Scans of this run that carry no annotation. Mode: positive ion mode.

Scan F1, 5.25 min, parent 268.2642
194.914 | 3.6
212.927 | 3.0
223.149 | 12.8
223.251 | 1.4
232.166 | 6.5
232.931 | 6.4
245.970 | 0.8
248.896 | 6.5
248.943 | 12.8
249.941 | 4.4
250.941 | 3.4
268.263 | 100.0

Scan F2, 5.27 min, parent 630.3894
133.083 | 6.1
161.115 | 2.9
177.113 | 3.0
221.026 | 2.8
227.060 | 3.1
257.114 | 2.5
330.909 | 3.2
392.354 | 2.5
449.851 | 3.1
508.785 | 2.7
516.777 | 2.5
520.786 | 2.8
546.102 | 3.3
627.402 | 2.9
627.890 | 11.0
628.142 | 2.9
628.408 | 5.0
630.389 | 100.0

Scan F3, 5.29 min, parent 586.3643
103.076 | 5.8
129.093 | 2.7
133.084 | 4.1
147.098 | 3.1
213.109 | 2.6
233.071 | 2.7
296.198 | 2.8
351.866 | 3.2
387.267 | 2.7
409.871 | 2.9
415.123 | 2.6
486.698 | 2.6
494.758 | 3.0
512.490 | 2.6
583.355 | 9.1
583.854 | 10.0
584.427 | 2.9
586.360 | 100.0

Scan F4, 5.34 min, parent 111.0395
79.023 | 76.5
87.005 | 88.6
90.957 | 25.0
91.042 | 18.2
99.008 | 75.8
99.025 | 87.1
100.031 | 100.0
102.862 | 24.2

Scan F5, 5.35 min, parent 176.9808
113.960 | 13.4
157.973 | 20.1
173.979 | 19.2
176.979 | 100.0

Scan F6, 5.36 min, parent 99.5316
79.018 | 42.9
88.023 | 100.0
93.022 | 9.8
96.008 | 14.0
97.029 | 72.6

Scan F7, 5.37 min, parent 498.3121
91.085 | 7.4
103.075 | 14.6
117.090 | 7.4
241.136 | 7.9
334.190 | 8.6
334.851 | 9.0
340.221 | 9.1
365.158 | 8.1
368.874 | 7.4
388.885 | 7.4
390.850 | 9.4
402.182 | 10.4
404.828 | 8.4
433.958 | 8.5
449.483 | 10.3
459.816 | 7.4
495.818 | 9.2
498.313 | 100.0

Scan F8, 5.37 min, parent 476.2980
89.060 | 8.4
133.085 | 11.4
175.136 | 7.4
191.126 | 13.0
302.882 | 9.2
322.889 | 8.7
345.800 | 10.9
362.867 | 7.8
389.225 | 9.0
412.483 | 10.1
413.813 | 8.0
421.334 | 7.6
437.484 | 7.5
448.841 | 7.4
473.285 | 19.4
473.792 | 11.9
474.294 | 9.1
476.296 | 100.0

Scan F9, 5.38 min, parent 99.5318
79.018 | 25.1
79.031 | 16.2
80.993 | 5.6
88.024 | 100.0
97.028 | 82.1

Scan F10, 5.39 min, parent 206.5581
105.034 | 100.0
106.038 | 8.5
135.119 | 11.2
150.989 | 11.4
160.991 | 10.0
170.962 | 12.1
178.996 | 9.8
188.976 | 10.8
195.052 | 17.6
195.109 | 12.6
197.013 | 23.9
198.016 | 12.7
201.006 | 16.7
204.060 | 11.6

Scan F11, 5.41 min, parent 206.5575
95.084 | 8.4
105.035 | 100.0
148.937 | 11.1
160.989 | 7.1
168.948 | 9.7
187.003 | 5.0
188.969 | 4.4
191.034 | 7.6
197.011 | 22.9
204.061 | 14.9

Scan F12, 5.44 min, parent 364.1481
111.120 | 13.5
172.941 | 10.6
190.955 | 19.1
192.955 | 11.0
231.070 | 10.9
248.941 | 15.8
264.149 | 11.0
264.915 | 16.4
323.124 | 16.7
324.112 | 10.7
341.133 | 69.6
341.259 | 13.1
344.888 | 14.9
346.139 | 15.4
350.046 | 11.4
359.143 | 100.0
359.911 | 13.7
360.138 | 10.7

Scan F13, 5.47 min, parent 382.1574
139.106 | 22.2
174.895 | 23.9
190.955 | 51.1
197.153 | 20.5
227.065 | 25.8
230.926 | 26.0
243.169 | 25.8
323.141 | 33.9
341.130 | 100.0
353.360 | 20.0
353.863 | 20.5
359.141 | 69.9
364.151 | 67.8
372.007 | 54.2
374.203 | 20.3
377.150 | 70.9
378.155 | 26.0
382.160 | 22.9

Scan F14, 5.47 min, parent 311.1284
186.908 | 12.6
189.114 | 13.8
199.087 | 19.8
203.913 | 17.8
217.073 | 15.0
228.894 | 12.1
240.891 | 15.6
253.214 | 22.9
273.880 | 15.2
275.200 | 29.4
279.896 | 19.8
279.926 | 12.3
283.894 | 18.4
291.004 | 12.3
293.219 | 15.4
301.909 | 26.7
303.897 | 17.0
311.125 | 100.0

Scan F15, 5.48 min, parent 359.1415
88.042 | 19.9
138.917 | 9.4
154.934 | 8.8
190.952 | 23.2
193.000 | 8.5
261.835 | 10.0
262.921 | 12.5
268.267 | 8.6
294.831 | 9.6
294.871 | 10.0
307.112 | 12.2
322.905 | 10.7
329.881 | 10.2
339.890 | 9.3
340.380 | 9.7
341.129 | 100.0
342.122 | 12.8
357.251 | 11.1

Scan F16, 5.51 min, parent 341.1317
204.889 | 100.0
223.930 | 71.8
224.906 | 66.6
230.091 | 69.6
242.906 | 81.4
246.193 | 77.0
262.861 | 48.1
262.929 | 45.9
263.079 | 44.4
283.920 | 74.8
286.875 | 53.3
310.921 | 43.7
321.156 | 49.6
331.881 | 51.8
338.883 | 43.7
338.906 | 51.1
339.158 | 63.7
339.253 | 40.7

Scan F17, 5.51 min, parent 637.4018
134.089 | 6.8
177.120 | 5.8
262.921 | 6.0
334.208 | 4.9
427.766 | 5.8
441.776 | 5.9
450.809 | 5.4
486.770 | 6.7
504.111 | 6.3
546.244 | 5.5
590.250 | 6.1
600.764 | 6.9
620.368 | 6.8
634.395 | 5.4
634.887 | 5.5
634.942 | 6.5
635.193 | 8.2
637.394 | 100.0

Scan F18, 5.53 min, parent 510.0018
127.072 | 12.4
271.034 | 11.5
272.934 | 14.9
290.901 | 12.8
319.920 | 12.8
408.414 | 19.1
412.771 | 12.7
451.490 | 19.7
480.490 | 13.3
485.451 | 15.2
485.734 | 12.1
489.332 | 13.6
498.487 | 32.1
499.268 | 12.5
506.829 | 18.3
507.067 | 14.6
507.499 | 100.0
508.022 | 17.7

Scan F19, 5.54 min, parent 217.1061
80.952 | 15.1
109.100 | 12.4
174.118 | 7.9
184.092 | 11.8
192.996 | 7.6
203.961 | 4.8
217.104 | 100.0

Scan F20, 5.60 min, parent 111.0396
79.018 | 39.4
88.026 | 41.6
88.953 | 41.1
97.026 | 100.0
98.978 | 8.2
99.012 | 49.8
100.029 | 43.3
102.032 | 59.3
107.968 | 8.7

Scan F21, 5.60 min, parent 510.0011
117.094 | 48.8
127.079 | 26.0
172.108 | 29.2
205.160 | 24.5
269.146 | 26.4
350.316 | 26.0
388.184 | 24.5
392.792 | 28.5
434.156 | 25.0
437.786 | 26.7
440.811 | 29.7
451.772 | 24.1
472.828 | 31.8
490.810 | 44.6
498.490 | 37.7
507.202 | 27.1
507.500 | 100.0
507.994 | 40.6

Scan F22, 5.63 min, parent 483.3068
103.074 | 16.3
161.114 | 19.5
175.131 | 9.8
256.877 | 9.8
274.893 | 9.7
346.388 | 10.7
349.359 | 16.9
364.431 | 13.6
374.821 | 10.8
387.371 | 9.8
387.840 | 12.6
397.859 | 13.3
417.846 | 10.5
435.870 | 13.7
464.876 | 13.0
480.789 | 22.5
481.293 | 47.4
483.301 | 100.0

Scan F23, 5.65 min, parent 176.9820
97.100 | 27.6
109.952 | 29.6
140.959 | 21.1
158.948 | 29.6
158.972 | 69.6
164.984 | 29.1
176.979 | 100.0

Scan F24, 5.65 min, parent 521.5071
209.109 | 15.0
322.889 | 16.4
349.898 | 14.1
370.150 | 13.8
378.968 | 12.7
419.829 | 15.3
426.298 | 13.3
442.479 | 14.1
456.804 | 12.6
457.079 | 13.6
487.310 | 12.4
498.485 | 36.8
507.494 | 100.0
508.007 | 12.0
508.235 | 17.6
509.988 | 13.4
519.332 | 15.0
521.514 | 16.0

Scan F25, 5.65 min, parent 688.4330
103.085 | 6.0
109.065 | 5.0
117.097 | 4.9
133.086 | 6.2
148.107 | 9.9
271.170 | 7.0
274.162 | 6.7
295.175 | 5.1
333.181 | 4.9
372.844 | 5.4
442.331 | 5.7
477.312 | 4.9
488.802 | 5.1
529.307 | 5.3
539.087 | 5.6
685.402 | 5.8
686.453 | 8.9
688.426 | 100.0

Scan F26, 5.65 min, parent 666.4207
104.081 | 5.6
117.088 | 10.9
127.076 | 6.3
159.033 | 5.1
199.100 | 5.7
275.122 | 5.6
279.971 | 5.8
353.228 | 5.6
447.126 | 8.0
514.800 | 5.8
584.395 | 7.7
590.971 | 6.0
599.461 | 6.1
611.238 | 6.3
655.833 | 5.3
663.402 | 7.2
663.929 | 21.1
666.411 | 100.0

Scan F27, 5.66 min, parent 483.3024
117.089 | 16.9
147.108 | 19.0
176.099 | 16.7
179.124 | 16.9
208.950 | 16.7
253.910 | 23.3
259.103 | 19.2
332.851 | 18.5
345.848 | 19.2
382.159 | 17.5
392.831 | 27.5
441.487 | 17.7
442.490 | 17.5
446.865 | 26.7
464.868 | 32.3
480.292 | 20.0
481.304 | 44.6
483.302 | 100.0

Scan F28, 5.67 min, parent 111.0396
79.018 | 24.8
88.025 | 100.0
92.950 | 18.3
97.029 | 42.0
99.011 | 6.5
100.031 | 62.7

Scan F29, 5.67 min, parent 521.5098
152.117 | 18.8
175.982 | 19.4
184.071 | 19.6
247.935 | 18.2
254.014 | 22.1
301.875 | 25.9
340.899 | 19.4
350.796 | 18.6
361.814 | 20.3
378.843 | 19.2
382.805 | 18.8
409.780 | 21.5
426.760 | 24.7
437.870 | 23.4
498.494 | 77.0
507.503 | 100.0
508.036 | 20.5
519.003 | 20.3

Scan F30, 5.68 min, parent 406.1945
156.968 | 27.9
241.952 | 25.7
280.221 | 22.9
302.872 | 26.4
315.122 | 23.4
339.875 | 35.7
347.677 | 27.7
350.868 | 30.7
368.878 | 29.4
370.880 | 37.9
380.709 | 25.2
386.827 | 33.7
387.138 | 28.9
388.181 | 52.1
388.886 | 37.2
392.048 | 29.7
399.017 | 24.4
406.195 | 100.0

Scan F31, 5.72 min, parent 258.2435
76.073 | 14.1
130.036 | 13.6
167.073 | 2.4
203.921 | 31.7
229.112 | 19.1
230.939 | 22.9
236.092 | 6.4
240.225 | 9.5
241.212 | 11.4
248.937 | 17.8
258.247 | 100.0

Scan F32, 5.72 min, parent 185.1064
83.084 | 66.2
124.982 | 86.3
125.988 | 56.8
133.979 | 86.3
144.004 | 54.7
166.021 | 42.5
166.964 | 31.7
166.985 | 57.6
167.028 | 66.9
173.794 | 23.0
178.981 | 25.2
182.030 | 100.0
183.180 | 50.3

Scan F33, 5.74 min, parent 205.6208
83.087 | 13.5
95.085 | 11.2
97.990 | 11.0
110.101 | 15.4
113.965 | 14.0
128.004 | 26.8
146.011 | 23.8
149.025 | 10.0
155.016 | 10.4
164.025 | 9.9
164.041 | 12.8
165.164 | 22.1
182.033 | 100.0
183.177 | 32.4
185.108 | 38.1
188.968 | 11.0
194.120 | 19.9
203.119 | 15.3

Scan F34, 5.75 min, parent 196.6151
95.090 | 46.6
107.086 | 30.9
118.987 | 28.4
125.005 | 35.5
128.016 | 24.1
134.011 | 26.5
146.015 | 32.4
163.847 | 31.5
164.024 | 56.8
165.159 | 25.9
174.965 | 29.9
176.979 | 45.7
177.982 | 24.7
182.036 | 100.0
183.108 | 29.6
183.182 | 36.4
186.132 | 34.6
189.122 | 35.5

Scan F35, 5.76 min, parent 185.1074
81.070 | 25.8
96.996 | 45.5
97.102 | 34.5
97.989 | 14.8
128.001 | 26.4
155.952 | 7.4
164.017 | 16.5
166.951 | 28.7
182.032 | 100.0
183.181 | 31.6

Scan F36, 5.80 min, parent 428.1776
222.975 | 15.5
241.147 | 8.9
277.008 | 21.3
310.040 | 9.0
351.131 | 11.0
369.143 | 24.4
387.149 | 24.9
405.162 | 74.4
406.158 | 28.2
407.987 | 12.7
409.152 | 12.0
411.160 | 13.5
417.002 | 13.4
423.175 | 100.0
424.173 | 21.8
425.171 | 16.3
426.173 | 9.6
428.176 | 62.4

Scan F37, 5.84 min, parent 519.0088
103.072 | 12.8
109.100 | 15.1
173.994 | 10.3
238.953 | 10.1
256.966 | 10.2
292.830 | 12.0
393.361 | 10.9
451.493 | 10.1
454.938 | 15.6
487.304 | 18.6
490.676 | 11.5
498.488 | 28.4
502.864 | 17.0
507.497 | 100.0
507.999 | 12.2
508.497 | 14.1
516.267 | 12.8
517.101 | 10.6

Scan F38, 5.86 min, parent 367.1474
227.059 | 15.2
245.161 | 20.4
254.879 | 36.0
272.110 | 17.8
275.121 | 16.4
277.169 | 15.8
282.903 | 19.6
288.121 | 15.6
288.192 | 18.6
298.901 | 15.8
305.254 | 22.5
306.173 | 20.4
314.877 | 17.2
321.127 | 19.2
345.678 | 18.0
356.676 | 15.8
365.370 | 19.0
367.143 | 100.0

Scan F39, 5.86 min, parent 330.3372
224.886 | 5.6
253.214 | 4.4
272.889 | 0.8
274.889 | 7.5
276.889 | 5.2
283.150 | 4.4
294.868 | 10.0
295.195 | 10.2
297.289 | 3.9
308.903 | 12.4
310.046 | 6.2
310.944 | 7.4
312.934 | 12.5
313.183 | 7.2
320.390 | 4.9
330.338 | 100.0

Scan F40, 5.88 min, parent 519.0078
103.075 | 8.4
133.085 | 9.5
147.114 | 9.1
255.198 | 8.9
317.165 | 7.4
378.069 | 9.5
387.150 | 7.7
431.941 | 10.1
497.065 | 8.4
498.491 | 21.4
498.597 | 8.3
498.653 | 8.4
499.487 | 8.2
507.500 | 100.0
508.007 | 22.0
510.034 | 9.3
517.058 | 9.7
517.116 | 9.5

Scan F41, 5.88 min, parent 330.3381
106.089 | 9.3
183.174 | 11.8
196.910 | 14.9
224.886 | 7.2
241.938 | 10.4
253.076 | 8.4
255.879 | 19.8
261.099 | 6.7
263.873 | 16.7
274.858 | 14.3
292.941 | 2.5
294.926 | 10.8
305.694 | 6.7
310.914 | 11.1
312.334 | 16.3
313.183 | 14.6
324.357 | 20.2
330.335 | 100.0

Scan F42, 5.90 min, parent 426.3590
307.263 | 38.7
308.266 | 7.5
405.159 | 2.3
423.170 | 1.7
426.357 | 100.0

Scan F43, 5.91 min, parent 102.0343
79.016 | 32.7
84.959 | 87.3
88.021 | 23.7
96.051 | 30.6
97.027 | 100.0

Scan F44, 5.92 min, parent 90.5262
79.019 | 40.2
88.024 | 100.0
88.928 | 18.9

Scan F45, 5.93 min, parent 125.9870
88.948 | 32.6
88.977 | 100.0
89.944 | 75.5
97.002 | 66.3
106.955 | 49.0
117.011 | 80.6

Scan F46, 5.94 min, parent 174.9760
130.043 | 100.0
156.964 | 21.1
158.970 | 59.6

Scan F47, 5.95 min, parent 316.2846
106.088 | 72.8
107.096 | 24.9
179.027 | 22.5
204.879 | 16.4
206.879 | 33.3
213.874 | 27.0
230.938 | 13.5
251.854 | 32.0
255.231 | 28.8
272.879 | 25.7
276.937 | 19.6
298.281 | 15.1
300.923 | 18.2
304.925 | 15.9
305.877 | 32.3
314.175 | 18.5
314.211 | 17.5
316.281 | 100.0

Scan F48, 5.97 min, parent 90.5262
88.022 | 100.0

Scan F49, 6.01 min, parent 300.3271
139.104 | 10.2
209.187 | 11.5
230.929 | 9.8
240.231 | 9.3
240.907 | 9.3
248.940 | 13.5
259.168 | 13.2
277.699 | 10.8
280.907 | 9.8
281.906 | 14.3
282.319 | 25.6
283.172 | 10.0
283.308 | 11.2
288.079 | 15.7
288.187 | 15.1
289.968 | 12.7
290.904 | 11.9
300.325 | 100.0

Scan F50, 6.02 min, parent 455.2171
145.106 | 30.0
185.133 | 27.1
235.061 | 34.6
277.139 | 30.0
300.931 | 27.1
307.268 | 26.8
314.921 | 46.1
333.860 | 33.7
367.874 | 46.5
376.950 | 35.4
393.207 | 28.8
399.225 | 30.9
413.174 | 33.3
424.262 | 38.7
429.180 | 49.4
434.984 | 28.0
439.510 | 32.5
455.214 | 100.0

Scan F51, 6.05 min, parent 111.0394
88.026 | 100.0
96.954 | 9.9
97.028 | 62.5

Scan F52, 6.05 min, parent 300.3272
173.129 | 5.1
189.022 | 5.5
209.194 | 5.5
229.054 | 6.1
231.243 | 5.7
232.932 | 9.5
236.901 | 3.3
244.878 | 6.4
252.911 | 9.8
270.928 | 8.5
272.939 | 8.2
279.121 | 2.4
280.902 | 5.0
282.325 | 11.2
283.167 | 3.8
287.939 | 9.8
298.346 | 20.9
300.324 | 100.0

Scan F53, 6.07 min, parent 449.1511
212.950 | 25.5
230.962 | 24.1
266.980 | 39.9
269.914 | 23.9
280.935 | 24.1
283.259 | 27.4
284.993 | 31.8
286.870 | 27.6
293.046 | 25.0
321.398 | 26.9
360.882 | 31.5
382.831 | 24.8
413.135 | 28.3
431.138 | 48.7
441.982 | 25.3
447.163 | 27.6
447.391 | 28.8
449.150 | 100.0

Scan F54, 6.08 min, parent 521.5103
133.082 | 18.4
177.113 | 16.0
286.865 | 15.5
308.664 | 15.5
322.149 | 17.3
348.888 | 16.4
349.902 | 19.5
419.781 | 18.9
429.745 | 18.7
435.839 | 15.6
498.493 | 31.1
498.514 | 36.0
499.009 | 17.6
502.140 | 16.4
507.498 | 100.0
507.992 | 27.0
508.489 | 19.3
516.500 | 25.6

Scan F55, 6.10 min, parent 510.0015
82.073 | 14.5
151.080 | 13.5
172.959 | 14.1
330.963 | 12.8
337.209 | 15.3
351.185 | 30.0
387.861 | 16.9
404.994 | 18.8
441.329 | 12.6
451.463 | 13.2
455.121 | 14.5
455.917 | 14.3
477.573 | 21.2
478.567 | 12.6
487.009 | 15.3
498.483 | 43.0
507.502 | 100.0
508.003 | 33.4

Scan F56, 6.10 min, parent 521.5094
233.894 | 9.5
331.897 | 9.6
362.936 | 13.0
378.676 | 13.2
404.484 | 9.6
413.917 | 10.8
418.829 | 13.8
430.781 | 16.1
458.811 | 10.2
469.239 | 11.9
497.958 | 12.3
498.478 | 48.9
500.506 | 14.2
507.499 | 100.0
507.997 | 28.8
510.022 | 14.3
519.000 | 14.8
519.341 | 12.4

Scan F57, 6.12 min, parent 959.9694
207.170 | 16.0
231.141 | 13.0
317.169 | 11.5
381.092 | 15.8
462.333 | 15.0
491.295 | 17.1
651.749 | 14.8
670.218 | 20.2
674.734 | 11.7
721.379 | 17.1
778.392 | 11.3
858.627 | 13.0
878.086 | 11.5
941.062 | 16.1
943.258 | 14.0
943.463 | 17.5
956.543 | 13.8
959.963 | 100.0

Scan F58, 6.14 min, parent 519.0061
141.058 | 17.4
321.939 | 19.7
339.108 | 18.0
361.176 | 17.4
376.731 | 18.4
380.290 | 20.3
395.482 | 23.4
440.220 | 18.0
471.800 | 18.7
472.786 | 19.5
498.491 | 37.9
498.988 | 26.6
499.658 | 26.6
499.822 | 19.3
507.496 | 100.0
508.002 | 21.9
508.496 | 28.9
516.397 | 29.1

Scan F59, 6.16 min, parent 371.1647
88.078 | 16.4
99.082 | 6.5
190.957 | 7.8
221.102 | 9.3
268.271 | 9.1
300.861 | 7.3
309.277 | 5.7
326.129 | 8.3
328.943 | 9.2
337.015 | 5.7
351.878 | 9.4
352.366 | 5.8
355.135 | 11.2
355.210 | 6.0
360.366 | 7.9
365.235 | 6.9
369.379 | 9.3
371.160 | 100.0

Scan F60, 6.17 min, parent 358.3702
97.107 | 4.6
102.088 | 7.2
179.076 | 7.9
245.078 | 4.8
260.918 | 9.5
262.925 | 8.4
270.918 | 4.4
271.926 | 8.5
308.921 | 6.2
310.846 | 6.9
311.903 | 4.4
317.371 | 5.6
321.384 | 7.5
322.336 | 4.9
340.359 | 29.2
341.127 | 4.6
341.361 | 6.2
358.368 | 100.0

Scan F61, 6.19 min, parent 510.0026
222.973 | 16.4
248.962 | 17.9
250.908 | 17.0
368.872 | 17.2
395.475 | 17.9
442.991 | 22.6
452.488 | 18.1
454.155 | 17.2
471.735 | 18.9
475.915 | 24.4
477.156 | 19.3
479.799 | 18.5
498.493 | 47.0
506.813 | 20.5
507.500 | 100.0
508.018 | 33.9
508.299 | 25.3
508.374 | 28.1

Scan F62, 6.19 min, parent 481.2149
225.077 | 5.0
243.163 | 5.0
261.176 | 7.1
262.088 | 5.3
287.193 | 11.4
300.876 | 4.8
325.823 | 6.9
328.014 | 6.8
331.210 | 11.8
375.243 | 10.6
376.244 | 7.7
401.256 | 14.4
412.866 | 5.5
419.268 | 22.4
420.274 | 6.7
442.167 | 5.0
445.811 | 5.5
481.214 | 100.0

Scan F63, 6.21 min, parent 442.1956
285.816 | 11.9
307.257 | 22.8
312.141 | 14.2
363.311 | 43.4
365.158 | 16.0
367.862 | 12.0
381.288 | 21.4
392.853 | 12.3
401.173 | 51.8
419.175 | 100.0
420.175 | 26.2
422.172 | 16.1
423.173 | 14.8
424.183 | 25.2
437.189 | 44.2
439.188 | 14.5
440.360 | 13.0
442.195 | 53.4

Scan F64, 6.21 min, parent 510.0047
85.064 | 32.9
219.100 | 14.6
263.874 | 22.0
286.199 | 15.6
296.135 | 24.1
301.045 | 19.4
369.870 | 15.6
372.653 | 16.9
384.817 | 16.7
413.030 | 16.1
451.983 | 14.6
498.490 | 37.4
505.319 | 18.5
507.302 | 16.1
507.492 | 100.0
507.999 | 31.1
508.374 | 29.9
509.999 | 18.5

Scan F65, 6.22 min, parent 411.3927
231.976 | 18.0
247.090 | 13.7
247.898 | 17.7
300.920 | 14.2
313.841 | 25.0
322.312 | 73.5
323.308 | 13.3
338.863 | 13.3
341.827 | 18.9
345.068 | 15.9
355.221 | 13.8
369.159 | 42.5
383.192 | 14.3
395.133 | 14.0
401.178 | 15.0
405.187 | 14.3
409.262 | 15.2
411.395 | 100.0

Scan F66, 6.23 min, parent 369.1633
85.099 | 20.8
154.932 | 15.9
172.965 | 19.2
174.982 | 16.6
190.950 | 33.4
208.964 | 19.9
269.916 | 19.2
283.256 | 15.7
290.899 | 16.8
292.185 | 19.7
322.305 | 15.3
325.327 | 15.7
345.215 | 17.9
349.178 | 16.6
354.188 | 16.1
357.322 | 17.2
367.367 | 31.2
369.163 | 100.0

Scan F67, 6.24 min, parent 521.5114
89.060 | 20.2
175.985 | 18.9
215.098 | 16.1
229.929 | 25.9
238.036 | 15.8
248.864 | 17.7
349.912 | 17.7
395.489 | 17.7
445.293 | 23.0
464.020 | 26.9
498.494 | 92.5
502.860 | 19.4
502.976 | 17.4
503.752 | 17.7
507.499 | 100.0
508.007 | 18.7
509.292 | 17.6
512.276 | 16.1

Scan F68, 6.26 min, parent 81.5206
79.016 | 100.0
79.137 | 6.8

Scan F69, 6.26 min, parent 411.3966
95.070 | 14.6
222.069 | 16.2
224.123 | 16.7
235.209 | 14.6
256.885 | 20.2
271.923 | 16.7
293.176 | 13.1
302.903 | 18.0
322.310 | 100.0
323.313 | 22.5
333.197 | 21.1
363.842 | 15.1
377.862 | 23.4
383.161 | 15.1
392.166 | 18.5
406.915 | 13.8
409.257 | 14.4
411.401 | 57.5

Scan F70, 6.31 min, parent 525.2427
89.059 | 11.3
142.095 | 12.9
149.131 | 10.0
243.168 | 12.6
252.097 | 12.7
253.909 | 10.3
310.907 | 25.4
335.344 | 10.7
396.780 | 10.7
429.350 | 10.5
438.439 | 11.1
445.289 | 16.9
506.793 | 11.4
509.373 | 12.0
512.020 | 11.3
512.286 | 10.7
514.119 | 12.6
525.239 | 100.0

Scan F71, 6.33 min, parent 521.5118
150.966 | 12.0
189.042 | 12.0
243.166 | 17.8
269.940 | 15.0
321.915 | 12.1
325.031 | 12.9
381.274 | 12.1
397.880 | 15.9
442.481 | 15.7
498.492 | 55.8
498.985 | 21.9
499.500 | 17.2
507.496 | 100.0
507.991 | 49.5
509.777 | 15.4
509.993 | 12.6
516.504 | 16.3
518.991 | 16.3

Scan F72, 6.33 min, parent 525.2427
123.078 | 32.0
149.095 | 32.3
228.201 | 44.6
274.890 | 29.9
274.927 | 31.3
294.900 | 33.3
301.906 | 37.4
315.069 | 30.3
349.034 | 36.1
349.894 | 33.0
423.496 | 35.4
458.704 | 42.2
472.797 | 33.3
480.738 | 30.6
489.522 | 36.4
506.820 | 43.5
511.531 | 33.0
525.238 | 100.0

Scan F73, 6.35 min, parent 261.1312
205.918 | 7.8
233.159 | 13.1
242.923 | 7.1
244.900 | 8.9
261.133 | 100.0

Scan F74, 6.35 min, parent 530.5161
94.065 | 28.5
117.092 | 25.4
160.104 | 29.0
177.112 | 100.0
241.944 | 23.2
248.911 | 26.5
257.263 | 22.1
321.907 | 23.2
348.980 | 24.7
383.145 | 24.7
404.496 | 22.1
422.255 | 23.9
463.270 | 21.9
490.100 | 31.1
507.502 | 44.0
509.024 | 22.9
515.969 | 22.1
517.010 | 27.2

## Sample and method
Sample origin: Homo sapiens
Mass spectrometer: maXis
Preparation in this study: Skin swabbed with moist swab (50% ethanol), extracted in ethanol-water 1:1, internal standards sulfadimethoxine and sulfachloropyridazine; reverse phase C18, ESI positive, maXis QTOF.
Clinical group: healthy
Material: facial skin swab
Method: C18 reverse phase, ESI positive, maXis
Extract: ethanol-water 1:1
Data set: Shiseido skin samples
MassIVE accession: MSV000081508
